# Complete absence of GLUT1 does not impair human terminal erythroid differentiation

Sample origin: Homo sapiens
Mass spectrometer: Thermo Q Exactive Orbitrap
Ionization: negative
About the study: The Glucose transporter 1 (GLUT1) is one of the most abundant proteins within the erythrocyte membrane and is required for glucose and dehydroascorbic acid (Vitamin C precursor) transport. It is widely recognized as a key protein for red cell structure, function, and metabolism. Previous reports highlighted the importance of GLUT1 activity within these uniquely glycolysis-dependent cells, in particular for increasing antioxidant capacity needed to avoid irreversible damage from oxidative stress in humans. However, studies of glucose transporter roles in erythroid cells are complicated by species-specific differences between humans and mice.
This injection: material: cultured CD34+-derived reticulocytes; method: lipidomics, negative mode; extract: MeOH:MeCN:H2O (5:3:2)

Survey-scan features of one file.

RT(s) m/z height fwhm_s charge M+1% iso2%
174 381.2409 1.6e5 2 - - -
174 173.0810 1.4e5 3 - - -
174 209.9485 1.4e5 19 - - -
174 460.2245 1.2e5 2 - - -
174 351.2516 1.1e5 2 - - -
174 200.8583 1.1e5 18 - - -
174 447.2706 1.0e5 3 - - -
174 463.3457 9.1e4 3 - - -
174 200.1316 8.9e4 2 - - -
174 521.2212 8.1e4 3 - - -
174 425.2758 8.1e4 2 - - -
174 454.3901 7.9e4 2 - - -
174 757.6566 7.4e4 2 - - -
174 898.5827 7.3e4 7 1 53 -
174 523.2179 5.4e4 3 - - -
174 341.2697 4.2e4 5 - - -
174 148.0756 4.1e4 96 - - -
174 152.0706 3.9e4 26 - - -
174 339.2906 3.9e4 3 - - -
174 197.9058 3.9e4 22 - - -
174 195.1132 3.8e4 92 - - -
174 197.1289 3.6e4 20 - - -
174 315.1813 3.6e4 5 - - -
174 519.2966 3.4e4 14 - - -
174 945.6272 3.3e4 10 - - -
174 942.6082 3.2e4 11 - - -
174 198.1129 2.8e4 4 - - -
174 209.1541 2.8e4 4 - - -
174 525.0043 2.8e4 7 - - -
174 188.1285 2.5e4 23 - - -
174 241.1081 2.4e4 12 - - -
174 221.0814 2.4e4 18 - - -
174 259.1184 2.1e4 9 - - -
174 315.1450 2.1e4 8 - - -
175 947.5898 2.2e5 3 1 64 -
175 1010.5851 2.1e5 4 1 64 26
175 872.5667 1.5e5 7 - - -
175 463.3797 1.2e5 4 - - -
175 816.5398 1.2e5 8 1 47 -
175 545.4687 1.2e5 2 1 44 -
175 812.5087 1.2e5 4 1 39 -
175 283.7624 1.1e5 3 - - -
175 1107.5716 1.1e5 4 1 106 -
175 557.4210 8.6e4 2 - - -
175 389.2796 8.5e4 2 - - -
175 461.2219 6.7e4 2 - - -
175 474.2572 4.8e4 10 - - -
175 433.2956 4.8e4 5 - - -
175 468.2892 3.3e4 13 - - -
175 945.5748 3.1e4 3 - - -
175 373.0452 2.9e4 11 - - -
175 489.2495 2.8e4 39 - - -
175 395.3531 2.8e4 5 - - -
175 560.9625 2.7e4 8 - - -
175 249.8920 2.6e4 9 - - -
175 197.1177 2.5e4 14 - - -
175 263.1652 2.4e4 5 - - -
175 183.1382 2.3e4 18 - - -
175 257.1032 2.2e4 9 - - -
175 706.4672 1.9e5 3 1 32 -
175 916.5927 1.6e5 15 1 58 -
175 879.5670 1.4e5 5 - - -
175 900.5979 1.0e5 15 - - -
175 529.3901 9.6e4 3 - - -
175 901.5454 9.3e4 7 - - -
175 519.1724 8.4e4 2 - - -
175 1123.6747 7.3e4 2 - - -
175 463.2652 6.0e4 4 - - -
175 619.4218 5.9e4 2 - - -
175 788.5448 4.2e4 8 - - -
175 241.1443 2.9e4 19 - - -
175 165.0660 2.9e4 21 - - -
175 211.1698 2.5e4 5 - - -
175 845.5757 2.4e4 4 - - -
175 286.1662 2.4e4 27 - - -
175 527.0015 2.3e4 6 - - -
175 840.5394 2.3e4 7 - - -
176 927.5348 9.3e4 3 1 42 -
176 949.5223 7.2e4 4 - - -
176 417.3375 7.0e4 2 - - -
176 1001.5538 5.8e4 3 - - -
176 901.6661 4.9e4 2 - - -
176 500.2728 4.6e4 4 - - -
176 864.5903 3.9e4 7 - - -
176 804.5391 3.9e4 3 - - -
176 946.6381 3.6e4 9 - - -
176 558.9653 2.4e4 4 - - -
176 925.5216 1.4e5 3 1 65 -
176 860.5650 9.9e4 6 1 56 -
176 462.2571 7.9e4 2 - - -
176 467.2866 7.5e4 14 - - -
176 474.3625 5.7e4 2 - - -
176 977.5528 5.5e4 3 1 47 -
176 727.4439 4.6e4 2 - - -
176 975.5364 4.4e4 11 - - -
176 786.5290 4.3e4 4 1 52 -
176 488.2731 4.0e4 3 - - -
176 714.4726 3.7e4 6 - - -
176 451.3426 2.9e4 4 - - -
176 431.3529 2.4e4 2 - - -
177 844.5326 5.6e4 7 1 55 -
177 479.3740 5.3e4 4 - - -
177 1149.6910 4.9e4 3 1 75 -
177 677.4342 4.3e4 2 - - -
177 815.5645 3.2e4 5 - - -
177 594.1233 2.7e4 3 - - -
177 168.0017 2.5e4 2 - - -
177 539.0197 2.5e4 5 - - -
177 744.1410 2.4e4 7 - - -
177 875.1460 2.4e4 8 - - -
177 880.5721 8.9e4 8 - - -
177 383.3532 5.8e4 5 - - -
177 553.3751 4.8e4 3 - - -
177 792.4933 4.6e4 3 - - -
177 850.5253 4.4e4 10 - - -
178 634.2365 1.2e5 2 1 44 -
178 359.2959 7.4e4 3 - - -
178 958.6013 6.0e4 6 1 55 -
178 631.2621 5.6e4 2 - - -
178 749.5462 5.4e4 3 - - -
178 902.5502 5.0e4 6 1 65 -
178 721.5140 4.7e4 2 - - -
178 944.6234 4.5e4 13 - - -
178 495.4423 4.2e4 4 - - -
178 675.1871 2.4e4 6 - - -
178 131.0701 2.3e4 17 - - -
178 802.5601 1.9e5 6 1 52 21
178 664.4568 9.3e4 3 1 35 -
178 125.0959 4.9e4 2 - - -
178 251.0594 3.4e4 3 - - -
178 770.5356 3.3e4 5 - - -
178 207.1385 2.7e4 16 - - -
178 239.0957 2.2e4 3 - - -
178 574.9780 2.1e4 6 - - -
179 149.0085 2.1e5 3 - - -
179 607.4221 1.7e5 3 1 35 -
179 511.2739 1.6e5 2 1 53 27
179 465.4315 1.2e5 5 1 33 -
179 1015.6271 1.1e5 2 - - -
179 967.5713 7.4e4 2 - - -
179 951.5381 5.8e4 3 - - -
179 166.0395 4.2e4 3 - - -
179 314.0781 2.9e4 3 - - -
179 241.0563 2.1e4 3 - - -
179 298.0461 1.9e4 3 - - -
179 143.9903 1.8e4 6 - - -
179 519.1728 8.6e4 3 - - -
179 335.2958 6.7e4 2 - - -
179 865.5038 5.4e4 3 1 71 -
179 812.5449 4.8e4 4 - - -
179 624.4040 4.5e4 2 - - -
179 774.5291 4.4e4 5 - - -
179 842.5557 4.1e4 11 - - -
179 475.3920 3.8e4 2 - - -
179 820.5697 3.6e4 6 - - -
179 609.3930 3.3e4 4 - - -
179 776.4976 2.7e4 3 - - -
179 144.1100 2.3e4 8 - - -
180 800.5454 1.4e5 6 1 44 -
180 854.5552 1.0e5 7 1 47 -
180 459.3484 7.3e4 2 - - -
180 775.5627 5.4e4 2 - - -
180 701.2864 5.2e4 3 - - -
180 796.4369 3.1e4 2 - - -
180 992.6818 1.0e5 3 1 54 -
180 835.5461 8.1e4 6 1 60 -
180 852.5420 6.7e4 11 1 56 -
180 758.5339 5.2e4 9 1 67 -
180 569.4238 5.0e4 2 - - -
180 728.4884 3.8e4 4 - - -
180 904.5702 2.6e4 6 - - -
180 808.5247 2.5e4 3 - - -
180 187.1333 2.2e4 7 - - -
180 213.1128 2.1e4 4 - - -
180 437.2081 2.1e4 9 - - -
181 929.5810 2.1e5 3 1 60 -
181 816.5769 2.1e5 6 1 47 -
181 904.6264 5.7e4 6 1 46 -
181 890.6141 2.7e4 2 - - -
181 479.4469 2.3e4 4 - - -
181 758.4987 2.0e4 2 - - -
181 225.1492 1.9e4 5 - - -
181 992.5754 1.6e5 3 1 59 -
181 730.5035 9.0e4 4 1 42 -
181 774.4940 8.4e4 2 1 56 -
181 757.9161 8.3e4 3 2 93 -
181 1089.5631 7.8e4 2 1 66 -
181 733.4484 5.5e4 2 - - -
181 833.5318 5.0e4 4 - - -
181 927.5353 4.7e4 2 1 54 -
181 633.4843 3.8e4 2 - - -
181 463.2655 2.7e4 2 - - -
181 791.4878 2.5e4 4 - - -
181 829.5815 2.3e4 2 - - -
181 317.9767 1.8e4 2 - - -
182 732.5177 1.8e5 2 1 44 -
182 902.6137 1.6e5 7 1 55 -
182 621.4378 1.6e5 2 1 42 -
182 752.4881 9.1e4 3 1 45 -
182 201.1126 5.6e4 9 - - -
182 323.2956 2.6e4 4 - - -
182 397.3687 1.6e4 3 - - -
182 461.3641 8.9e4 3 1 24 -
182 657.4966 3.0e4 3 - - -
183 846.5870 2.1e5 7 1 57 21
183 329.2882 1.6e5 18 1 21 -
183 361.3115 1.3e5 3 - - -
183 1050.6170 1.1e5 2 1 62 -
183 1151.7075 1.1e5 3 1 70 -
183 905.5202 9.0e4 2 1 48 -
183 844.5710 8.5e4 8 1 57 -
183 711.4576 6.4e4 2 - - -
183 375.2938 5.8e4 12 - - -
183 243.1237 2.5e4 9 - - -
183 241.1444 2.4e4 5 - - -
183 313.2387 2.0e4 3 - - -
183 704.3153 9.2e4 2 - - -
183 824.5091 8.8e4 3 - - -
183 881.5204 8.2e4 4 - - -
183 852.4802 4.8e4 2 - - -
183 780.4830 4.4e4 3 - - -
184 396.3483 1.8e5 3 - - -
184 778.5032 9.0e4 10 1 54 -
184 743.4851 5.5e4 3 1 44 -
184 767.4872 2.7e4 3 - - -
184 298.2470 2.0e4 10 - - -
184 455.2479 7.1e4 3 - - -
184 842.5901 3.1e4 6 - - -
185 814.5612 9.4e4 5 - - -
185 818.5899 6.1e4 7 1 45 -
185 578.4195 5.8e4 3 - - -
185 231.1348 2.3e4 12 - - -
185 163.8393 2.1e4 4 - - -
185 777.5767 2.0e5 3 1 43 -
185 937.5824 1.6e5 2 1 73 -
185 717.4496 1.1e5 3 - - -
185 907.5355 1.1e5 3 1 56 -
185 580.3393 1.0e5 2 - - -
185 863.5764 7.7e4 6 1 47 -
185 804.5173 5.1e4 6 - - -
185 787.5707 3.5e4 5 - - -
185 314.0783 3.5e4 4 - - -
185 830.5928 3.4e4 3 - - -
185 828.5768 3.2e4 10 - - -
185 840.5758 3.1e4 5 - - -
185 141.0658 2.9e4 13 - - -
185 227.1075 2.7e4 12 - - -
185 263.1652 2.4e4 6 - - -
185 299.1500 2.2e4 4 - - -
185 255.1350 2.0e4 6 - - -
185 160.9783 2.0e4 5 - - -
186 961.6051 1.7e5 2 1 74 -
186 820.1880 1.5e5 2 3 173 -
186 224.0270 1.5e5 4 - - -
186 225.0247 1.2e5 3 - - -
186 821.1889 1.1e5 2 - - -
186 762.5086 9.8e4 5 1 40 -
186 240.0583 8.3e4 3 - - -
186 387.3271 6.9e4 4 - - -
186 749.5452 4.8e4 2 - - -
186 166.0394 3.9e4 2 - - -
186 168.9884 3.8e4 49 - - -
186 224.0315 3.8e4 2 - - -
186 417.3388 3.0e4 9 - - -
186 227.1285 2.9e4 10 - - -
186 810.5647 2.8e4 6 - - -
186 977.5850 2.8e4 4 - - -
186 313.1659 2.4e4 10 - - -
187 250.1447 1.5e5 4 - - -
187 882.5279 1.2e5 4 - - -
187 757.5514 5.9e4 4 - - -
187 885.6050 4.6e4 7 - - -
187 219.9772 2.7e4 15 - - -
188 985.6050 1.8e5 3 1 63 -
188 1125.6886 1.3e5 3 1 65 -
188 499.3796 1.3e5 2 - - -
188 1048.6003 9.7e4 3 1 69 -
188 775.5617 8.3e4 3 1 52 -
188 431.3530 5.1e4 5 - - -
188 1010.5853 4.3e4 3 - - -
188 806.5345 3.8e4 9 - - -
188 743.4653 3.5e4 3 - - -
188 432.3606 7.1e4 3 - - -
188 893.4917 6.9e4 4 1 45 -
188 766.5030 5.1e4 3 - - -
188 1113.6886 4.3e4 3 - - -
188 283.1918 2.6e4 12 - - -
189 780.5188 1.9e5 11 1 41 -
189 507.4782 1.7e5 6 1 41 -
189 769.4700 7.4e4 3 - - -
189 925.4555 5.3e4 3 1 75 -
189 571.2405 5.1e4 4 - - -
189 537.4890 4.9e4 5 - - -
189 956.5980 4.1e4 3 - - -
189 270.2156 2.3e4 13 - - -
189 190.0982 2.3e4 12 - - -
189 709.5064 2.1e5 3 - - -
189 719.5346 1.2e5 3 - - -
189 884.6022 9.5e4 12 - - -
189 711.5031 8.0e4 3 - - -
189 886.6170 6.1e4 6 - - -
189 924.4531 4.9e4 4 - - -
189 521.4940 3.9e4 5 - - -
189 171.0654 2.5e4 15 - - -
189 868.6071 2.3e4 4 - - -
190 809.9480 2.0e5 3 - - -
190 605.3764 1.1e5 2 - - -
190 283.2282 2.7e4 8 - - -
191 745.5510 1.5e5 3 1 50 -
191 765.5274 9.1e4 10 - - -
191 768.5193 6.3e4 3 - - -
191 708.4620 5.4e4 2 - - -
191 614.5112 4.3e4 11 - - -
191 788.5241 3.4e4 6 - - -
191 263.9500 2.9e4 3 - - -
191 968.1934 2.4e4 8 - - -
191 389.3426 1.6e5 3 - - -
191 719.4655 6.8e4 5 - - -
191 743.1400 5.9e4 22 - - -
191 1285.7634 5.8e4 3 - - -
191 351.3267 4.3e4 3 - - -
191 173.1174 4.3e4 101 - - -
191 288.9954 2.7e4 16 - - -
192 882.5281 2.1e5 3 - - -
192 736.5678 2.0e5 3 - - -
192 810.9531 2.0e5 5 - - -
192 225.0247 1.8e5 3 - - -
192 761.5201 1.8e5 4 - - -
192 909.5502 1.7e5 3 1 73 -
192 671.4666 1.6e5 4 1 41 -
192 240.0582 1.5e5 3 - - -
192 701.2860 1.4e5 7 - - -
192 969.6093 1.2e5 4 - - -
192 614.3585 1.0e5 17 1 37 -
192 449.2544 7.5e4 2 - - -
192 951.4715 5.4e4 3 - - -
192 792.5177 4.6e4 7 - - -
193 1286.7577 1.6e5 4 1 92 -
193 750.5410 1.5e5 4 - - -
193 849.5638 1.3e5 7 - - -
193 449.2946 1.1e5 15 1 30 -
193 1272.7675 6.9e4 7 - - -
193 339.2903 6.0e4 21 - - -
193 966.1970 5.6e4 33 - - -
193 235.1336 5.2e4 18 - - -
193 611.5370 4.7e4 4 - - -
193 241.1080 3.6e4 17 - - -
193 373.1867 3.5e4 6 - - -
193 197.1539 3.2e4 5 - - -
194 892.5175 2.0e5 4 - - -
194 785.5815 1.9e5 4 - - -
194 697.4818 1.7e5 5 1 41 -
194 136.8904 1.6e5 12 - - -
194 721.4797 1.5e5 5 1 41 -
194 908.4983 1.5e5 4 - - -
194 777.5780 1.3e5 6 - - -
194 536.3809 8.7e4 28 - - -
194 952.4815 7.1e4 6 - - -
194 135.8934 5.1e4 4 - - -
194 1026.1645 4.3e4 14 1 101 -
195 1203.7444 7.7e4 3 - - -
195 784.5483 7.0e4 14 - - -
195 569.4539 6.9e4 3 - - -
195 539.3253 5.8e4 8 - - -
195 808.5500 5.5e4 5 - - -
195 168.1020 4.6e4 47 - - -
195 811.9622 2.0e5 3 2 87 -
195 579.5357 1.2e5 4 - - -
195 896.5638 5.5e4 3 - - -
196 937.5438 1.9e5 3 - - -
196 223.1447 3.9e4 38 - - -
197 876.5812 1.0e5 4 - - -
197 199.0969 4.4e4 31 - - -
198 1270.7602 2.1e5 5 1 72 -
198 793.5662 1.3e5 3 - - -
198 314.0777 1.3e5 9 - - -
198 947.5858 1.1e5 7 - - -
198 315.0753 7.7e4 14 - - -
198 243.1236 4.9e4 8 - - -
198 299.1501 4.1e4 8 - - -
199 794.5690 1.9e5 6 - - -
199 230.1395 1.5e5 112 - - -
199 798.5646 1.3e5 4 - - -
199 467.4102 1.2e5 7 - - -
199 940.5399 1.2e5 4 - - -
199 1206.7554 1.0e5 7 - - -
199 365.1639 9.9e4 22 - - -
199 1188.7487 9.0e4 9 - - -
199 267.0658 8.0e4 44 - - -
199 691.6614 7.0e4 10 - - -
199 228.1601 6.8e4 39 - - -
199 967.1956 6.5e4 28 - - -
199 273.1345 6.5e4 27 - - -
199 311.2228 6.4e4 9 - - -
199 1025.1635 6.1e4 21 - - -
201 303.2328 2.1e5 8 - - -
201 290.9689 1.9e5 22 - - -
201 365.2184 1.6e5 22 - - -
201 409.4047 1.4e5 8 - - -
201 887.6841 1.4e5 12 - - -
